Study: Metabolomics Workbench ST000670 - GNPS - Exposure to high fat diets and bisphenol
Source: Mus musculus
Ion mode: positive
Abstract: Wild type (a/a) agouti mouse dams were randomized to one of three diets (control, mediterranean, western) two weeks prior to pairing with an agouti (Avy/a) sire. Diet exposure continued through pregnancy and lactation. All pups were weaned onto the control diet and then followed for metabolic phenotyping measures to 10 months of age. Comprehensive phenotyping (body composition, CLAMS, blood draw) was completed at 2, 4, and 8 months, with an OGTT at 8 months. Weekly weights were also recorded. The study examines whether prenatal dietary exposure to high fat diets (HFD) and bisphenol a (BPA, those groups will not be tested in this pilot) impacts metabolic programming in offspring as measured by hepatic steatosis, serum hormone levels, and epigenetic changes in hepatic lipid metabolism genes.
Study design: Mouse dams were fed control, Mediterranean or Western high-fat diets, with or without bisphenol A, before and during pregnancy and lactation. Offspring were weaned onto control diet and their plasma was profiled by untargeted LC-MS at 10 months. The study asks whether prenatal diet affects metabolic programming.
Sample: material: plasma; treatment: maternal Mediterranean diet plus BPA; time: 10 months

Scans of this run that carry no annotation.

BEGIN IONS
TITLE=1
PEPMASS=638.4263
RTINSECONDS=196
618.3331 100
638.4294 59
618.1828 20
59.0624 19
602.3555 11
621.3089 6
593.3641 4
618.3990 2
559.1710 2
618.4763 2
END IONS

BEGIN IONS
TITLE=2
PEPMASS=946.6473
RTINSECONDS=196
602.3564 100
638.4280 14
946.6489 10
618.3314 6
367.2799 4
END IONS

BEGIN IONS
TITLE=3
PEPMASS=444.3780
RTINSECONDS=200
149.0234 100
391.2831 86
59.0621 79
444.3791 75
279.1580 26
167.0338 21
250.1790 17
342.2376 15
408.3099 13
360.2539 11
236.1613 11
341.2372 8
362.2971 8
399.2534 7
402.2608 6
384.2569 5
346.2358 5
427.3026 5
328.2370 4
402.2981 4
384.2806 4
315.1801 4
184.0766 4
266.1715 3
191.0688 3
361.1441 3
209.0793 3
408.3602 3
279.1915 2
359.2481 2
351.1831 2
220.1682 2
309.2260 2
END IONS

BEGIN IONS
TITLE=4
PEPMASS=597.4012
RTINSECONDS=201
219.1742 100
574.3828 98
515.3102 61
597.3999 48
369.3336 5
580.3729 5
552.4008 2
END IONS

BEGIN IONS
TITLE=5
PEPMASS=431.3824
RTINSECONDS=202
279.0925 100
219.0557 89
431.3818 75
149.0227 51
195.0174 48
228.1960 36
195.0536 33
193.1596 22
237.0598 13
171.0357 11
195.0389 9
177.0434 7
245.1651 7
181.1596 6
173.0634 4
244.1926 3
211.1671 3
173.0489 3
END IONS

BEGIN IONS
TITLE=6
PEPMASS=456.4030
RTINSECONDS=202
436.3402 100
391.2835 99
456.4050 81
149.0228 74
167.0347 22
191.0689 8
279.0977 8
431.3864 7
397.3373 7
279.1595 7
415.2678 5
209.0796 4
279.1707 4
431.2381 4
436.3797 3
237.1046 3
295.2982 2
85.0335 2
436.2485 2
END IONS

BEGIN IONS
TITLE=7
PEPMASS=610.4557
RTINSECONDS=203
552.4014 100
184.0732 27
534.3903 12
565.2437 3
610.4518 3
369.3350 2
END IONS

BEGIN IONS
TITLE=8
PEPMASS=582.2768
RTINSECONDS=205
578.4175 100
184.0726 16
565.2480 15
560.4062 8
509.1856 3
582.2764 2
END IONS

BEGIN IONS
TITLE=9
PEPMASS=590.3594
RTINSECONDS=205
578.4188 100
565.2478 36
590.3553 32
560.4094 11
509.1850 10
531.2842 7
453.1196 6
184.0751 6
582.2774 6
582.4905 5
223.0534 4
271.2087 3
200.2372 2
279.1181 2
59.0608 2
END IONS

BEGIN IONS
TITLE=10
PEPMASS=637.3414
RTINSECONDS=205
578.4173 100
590.3541 58
565.2460 44
581.2806 24
353.1872 20
531.2822 16
509.1785 12
560.4140 11
581.2446 8
453.1124 7
165.0325 6
525.2107 4
297.1232 4
560.3961 4
335.1744 4
582.2837 4
590.3896 4
635.2554 3
582.2440 3
590.4550 3
393.0811 3
548.1176 3
400.2791 2
492.4222 2
449.1598 2
END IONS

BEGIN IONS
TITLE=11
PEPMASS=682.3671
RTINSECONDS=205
637.3207 100
682.3643 78
581.2767 11
654.3313 5
353.1865 5
393.0855 2
525.2157 2
END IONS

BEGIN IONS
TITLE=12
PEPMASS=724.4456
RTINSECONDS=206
724.4363 100
682.3617 54
637.3380 30
88.1126 7
581.2745 5
682.4533 2
353.1901 2
END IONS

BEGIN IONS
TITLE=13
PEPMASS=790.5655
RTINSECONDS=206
790.5599 100
724.4322 78
184.0729 22
772.5472 16
682.3668 13
637.3403 7
177.0911 2
591.3392 2
END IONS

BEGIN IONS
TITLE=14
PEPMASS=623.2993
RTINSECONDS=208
600.3998 100
600.4482 91
623.2999 83
541.3254 43
177.0901 22
59.0626 13
510.3566 10
415.2340 5
415.2531 4
510.3943 3
369.3393 3
133.0806 3
600.3260 2
395.3686 2
END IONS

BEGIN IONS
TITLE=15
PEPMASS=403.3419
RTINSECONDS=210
284.2946 100
385.3294 50
403.3375 15
END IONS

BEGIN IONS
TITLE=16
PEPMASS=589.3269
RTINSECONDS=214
589.3253 100
413.2629 41
478.3894 35
59.0624 32
478.3529 4
301.1349 2
554.4068 2
400.2782 1
313.2393 1
401.3422 1
365.3351 1
149.0210 1
587.4427 1
59.0863 1
314.2568 1
END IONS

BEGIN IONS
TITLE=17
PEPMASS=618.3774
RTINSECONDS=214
589.3260 100
618.3781 69
88.1131 17
478.3900 16
559.1643 15
413.2679 12
589.4473 12
478.3552 4
314.2381 4
573.3256 3
531.2883 3
59.0634 3
572.4311 2
119.0857 2
END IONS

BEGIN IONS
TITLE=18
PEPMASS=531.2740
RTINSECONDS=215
531.2740 100
119.0860 75
436.3450 29
133.0651 26
492.4059 24
391.2828 21
307.1181 15
397.2008 12
243.1031 10
363.1685 10
475.2938 5
419.2360 5
117.0678 4
145.1086 4
370.2695 4
263.1282 4
411.1848 4
149.0251 3
251.0470 3
279.1563 3
135.0808 3
156.0859 2
475.3097 2
492.3458 2
436.2422 2
119.8593 2
END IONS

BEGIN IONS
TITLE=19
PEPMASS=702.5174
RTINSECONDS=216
702.5112 100
177.0906 29
531.2733 24
576.3292 14
355.2462 7
397.1979 5
503.2853 4
559.4758 3
327.2510 3
133.0628 2
263.1303 2
541.4106 2
576.4342 1
279.2330 1
576.4072 1
411.1843 1
531.3791 1
700.2637 1
576.4918 1
558.4249 1
616.1699 1
133.0836 1
END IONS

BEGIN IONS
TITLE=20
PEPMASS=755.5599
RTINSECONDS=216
480.2765 100
498.2869 49
755.5562 34
738.5316 30
462.2658 27
702.5136 23
337.2506 7
355.2614 7
126.0216 6
177.0910 3
319.2425 2
720.5200 2
END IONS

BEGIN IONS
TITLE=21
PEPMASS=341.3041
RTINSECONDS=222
341.3022 100
320.2948 98
247.0528 23
152.0618 20
57.0737 14
81.0703 3
END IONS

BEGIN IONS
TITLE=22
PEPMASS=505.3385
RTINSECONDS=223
447.2847 100
149.0228 89
391.2827 62
381.2983 36
423.3218 36
59.0618 33
505.3383 31
423.3355 21
464.3137 20
181.0252 14
464.3880 11
279.1622 10
171.1381 8
464.3570 8
191.0709 6
209.0790 5
464.4043 5
391.3314 5
167.0254 5
133.0784 4
133.0630 3
END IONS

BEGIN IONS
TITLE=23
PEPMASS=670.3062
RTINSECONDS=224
653.2839 100
604.4317 75
597.2177 29
541.1521 12
653.3548 11
447.2922 10
505.3393 10
184.0733 9
423.3265 9
391.2887 7
586.4321 6
441.3393 5
464.4117 4
586.4061 4
381.2979 3
597.3162 2
507.3459 2
505.4181 2
485.0977 2
464.3814 2
459.2103 2
END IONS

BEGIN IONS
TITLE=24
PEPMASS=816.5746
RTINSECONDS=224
816.5728 100
413.2658 70
803.5424 20
184.0724 20
798.5638 15
653.2794 7
604.4301 2
665.2695 2
597.2204 1
END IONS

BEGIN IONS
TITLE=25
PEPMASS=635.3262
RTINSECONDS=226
635.3264 100
478.3889 63
579.2600 25
523.1982 16
413.2633 14
391.2840 9
478.3497 9
467.1342 8
219.1745 6
436.3525 5
436.3410 4
163.1099 4
460.4000 4
478.4284 4
557.1722 3
361.0915 3
271.2071 3
618.1799 3
279.1136 2
417.1764 2
335.1763 2
241.1922 2
223.0527 2
320.2840 2
312.3271 1
279.1598 1
END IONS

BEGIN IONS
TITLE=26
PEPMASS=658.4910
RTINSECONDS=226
658.4877 100
635.3242 41
177.0899 38
523.2030 12
478.3889 10
617.1821 6
459.2540 5
579.2587 5
133.0634 5
635.2003 3
467.1316 3
361.1015 3
598.4136 3
618.1814 2
478.3436 2
219.1746 2
635.4753 2
467.1496 2
413.2722 2
279.1144 2
635.4056 1
436.3415 1
616.4188 1
635.1502 1
641.4443 1
579.2937 1
635.4167 1
617.2677 1
616.1671 1
END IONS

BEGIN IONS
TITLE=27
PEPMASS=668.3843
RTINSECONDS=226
658.4887 100
651.3549 87
658.3139 32
177.0900 22
635.3251 17
668.3849 13
595.2944 10
617.1811 7
353.1863 6
459.2606 3
467.1305 2
595.2537 2
165.0306 2
END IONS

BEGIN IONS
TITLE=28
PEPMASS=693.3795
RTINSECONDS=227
651.3568 100
693.3788 87
658.4891 39
635.3298 14
595.2919 13
658.3154 12
668.3792 10
633.1691 9
59.0624 6
353.1877 5
668.1532 5
539.2254 4
668.4208 3
358.3190 3
165.0316 2
668.4860 2
635.3055 2
617.1730 2
END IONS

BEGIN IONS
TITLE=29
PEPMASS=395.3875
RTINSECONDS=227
350.3418 100
378.3153 94
59.0627 75
395.3872 73
350.3690 9
151.0278 8
97.1120 7
169.0866 6
150.0300 6
133.0876 5
END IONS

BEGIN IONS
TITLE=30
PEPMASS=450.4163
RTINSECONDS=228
401.3398 100
59.0628 37
347.3152 26
383.3307 16
450.4125 12
433.3894 11
400.3622 9
60.0832 8
151.0964 8
60.0647 4
365.3201 4
409.3087 2
133.0844 2
END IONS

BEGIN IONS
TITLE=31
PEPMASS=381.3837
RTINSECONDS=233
381.3830 100
319.2998 33
336.3260 8
319.1537 4
301.2862 3
190.9533 3
195.1196 2
265.2705 2
261.1177 2
260.9319 1
252.2507 1
208.9599 1
172.9449 1
336.3407 1
135.1167 1
278.9715 1
238.1554 1
84.0947 1
179.1931 1
END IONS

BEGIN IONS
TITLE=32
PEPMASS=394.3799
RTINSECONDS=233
59.0623 100
381.3839 46
381.2977 22
394.3792 19
151.0274 15
150.0257 10
149.0230 8
195.1228 6
336.3254 6
319.2968 6
169.0395 6
381.3220 4
152.0307 3
381.2630 3
364.3073 3
349.3263 2
59.0842 2
170.0423 2
89.0632 2
END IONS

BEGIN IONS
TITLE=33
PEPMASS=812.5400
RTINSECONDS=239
413.2659 100
812.5439 70
803.5397 36
184.0723 11
301.1377 4
628.1909 2
794.5331 2
END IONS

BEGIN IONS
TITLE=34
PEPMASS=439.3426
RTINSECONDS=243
409.3289 100
392.2874 94
149.0215 61
150.0258 33
439.3408 18
167.0352 12
351.3244 11
280.1622 11
394.3037 9
168.0378 8
333.3150 6
279.1594 4
416.3154 3
398.2948 3
395.3470 3
351.2573 2
191.0727 2
422.3572 2
421.3542 2
409.2894 2
END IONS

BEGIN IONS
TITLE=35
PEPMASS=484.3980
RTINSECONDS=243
484.3937 100
392.2902 38
409.3280 35
439.3445 22
411.2657 16
333.3138 8
351.3175 7
239.1440 7
101.0609 6
439.3801 5
467.3234 4
467.4632 3
443.3536 3
467.3061 3
455.3655 3
439.2613 3
421.3890 2
276.9984 2
231.0788 2
218.0956 2
217.1399 2
467.3961 2
397.3349 2
365.2088 2
150.0204 1
315.3039 1
421.3623 1
218.0774 1
245.2004 1
149.0238 1
175.0154 1
439.4159 1
END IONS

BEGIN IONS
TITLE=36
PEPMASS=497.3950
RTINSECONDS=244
484.3990 100
497.3906 81
59.0627 32
411.2630 23
184.0733 21
409.3264 21
484.3412 20
392.2870 18
439.3440 18
479.3233 15
462.4267 9
484.3200 9
415.2759 8
453.2660 7
443.3551 7
484.1378 6
314.2772 6
185.0743 6
155.1062 5
467.3214 5
413.2618 4
484.2822 4
283.1697 3
484.2589 3
484.4608 3
484.1129 3
462.3887 3
420.3582 3
222.1947 3
355.1969 3
296.2837 3
125.0004 2
218.0816 2
455.3610 2
439.3671 2
END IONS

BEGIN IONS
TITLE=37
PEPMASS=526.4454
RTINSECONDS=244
526.4427 100
88.1126 56
497.3434 42
497.3967 24
497.2956 16
184.0729 13
484.3698 11
484.3940 10
415.2698 10
185.0757 9
413.2705 8
327.2022 8
509.3112 8
480.3748 6
479.3259 5
508.3532 5
497.2761 4
497.3749 4
136.0873 3
186.0762 3
283.1754 3
479.3456 3
462.4008 2
133.0859 2
191.1195 2
484.4230 2
441.3337 2
409.3329 2
173.1156 2
87.0905 1
316.0361 1
END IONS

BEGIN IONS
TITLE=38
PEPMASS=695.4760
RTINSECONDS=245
219.1732 100
695.4690 78
526.3754 38
580.5359 37
678.4462 35
526.4453 33
242.1120 9
497.3404 9
460.2816 9
526.4113 7
678.4859 7
184.0713 7
497.3892 7
404.2262 6
305.2042 4
413.2640 4
186.0739 4
622.3804 3
327.2001 3
651.4398 3
635.3411 3
185.0754 3
526.3306 2
509.4003 2
163.1124 2
203.1422 2
635.1624 2
END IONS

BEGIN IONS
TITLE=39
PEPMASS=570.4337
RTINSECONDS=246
570.4362 100
177.0908 88
436.3432 26
391.2827 23
371.2066 18
413.2664 15
475.2983 13
492.4020 13
133.0652 12
462.3932 12
444.3831 7
363.1725 6
307.1077 6
492.3293 4
462.3332 4
419.2321 4
553.4862 3
203.1075 2
184.0724 2
445.3691 2
427.3600 2
423.2328 2
492.3645 2
251.0610 2
END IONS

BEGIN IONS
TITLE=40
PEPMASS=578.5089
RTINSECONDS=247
561.4866 100
570.4382 94
578.5135 50
543.4767 49
177.0913 36
525.4624 20
413.2658 8
391.2813 7
436.3437 6
280.2321 5
279.2296 5
492.4086 5
463.3778 5
462.3900 5
293.2461 5
371.2072 4
307.2658 4
377.3440 4
459.3912 4
560.4044 3
417.3753 3
570.3477 3
133.1022 3
81.0704 3
137.1322 3
391.3724 3
249.2206 2
560.4451 2
449.3671 2
131.0843 2
419.3885 2
145.1010 2
291.2309 2
END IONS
